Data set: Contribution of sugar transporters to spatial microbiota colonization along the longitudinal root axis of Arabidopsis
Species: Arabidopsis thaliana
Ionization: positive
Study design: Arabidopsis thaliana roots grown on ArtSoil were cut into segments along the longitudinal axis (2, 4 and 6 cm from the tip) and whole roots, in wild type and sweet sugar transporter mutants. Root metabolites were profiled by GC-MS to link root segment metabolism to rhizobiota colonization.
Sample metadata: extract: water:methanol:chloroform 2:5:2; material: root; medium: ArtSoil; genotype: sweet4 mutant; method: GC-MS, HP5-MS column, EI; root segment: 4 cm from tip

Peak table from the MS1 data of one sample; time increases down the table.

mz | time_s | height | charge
184.0 | 1146 | 2.9e3 | -
157.0 | 1146 | 2.8e3 | -
143.0 | 1146 | 2.2e3 | -
201.1 | 1146 | 1.8e3 | -
203.0 | 1146 | 1.8e3 | -
155.0 | 1146 | 1.8e3 | -
233.0 | 1146 | 1.7e3 | -
129.0 | 1146 | 9.5e3 | -
191.0 | 1146 | 9.4e3 | 1
169.1 | 1146 | 9.2e3 | 1
271.1 | 1146 | 8.2e3 | 1
200.1 | 1146 | 6.2e3 | -
319.1 | 1146 | 4.3e3 | 1
331.1 | 1146 | 3.7e3 | -
189.0 | 1146 | 3.6e3 | -
245.1 | 1146 | 3.0e3 | -
229.1 | 1146 | 2.8e3 | -
82.0 | 1146 | 2.8e3 | -
110.0 | 1146 | 2.2e3 | -
230.1 | 1146 | 1.9e3 | -
305.1 | 1146 | 2.3e3 | 1
186.0 | 1146 | 2.0e3 | -
231.0 | 1146 | 1.7e3 | -
162.9 | 1147 | 1.8e3 | -
208.0 | 1147 | 1.1e4 | -
205.0 | 1147 | 6.8e3 | -
325.0 | 1147 | 6.0e3 | 1
279.0 | 1147 | 4.7e3 | -
339.0 | 1147 | 4.1e3 | 1
193.0 | 1147 | 3.2e3 | -
489.1 | 1147 | 3.1e3 | 1
475.0 | 1147 | 2.7e3 | 1
266.0 | 1147 | 2.2e3 | -
578.2 | 1147 | 1.9e3 | -
431.1 | 1148 | 1.4e4 | 1
267.0 | 1148 | 1.1e4 | 1
415.1 | 1148 | 1.1e4 | 1
369.1 | 1148 | 1.0e4 | 1
327.0 | 1148 | 8.9e3 | 1
401.0 | 1148 | 8.8e3 | 1
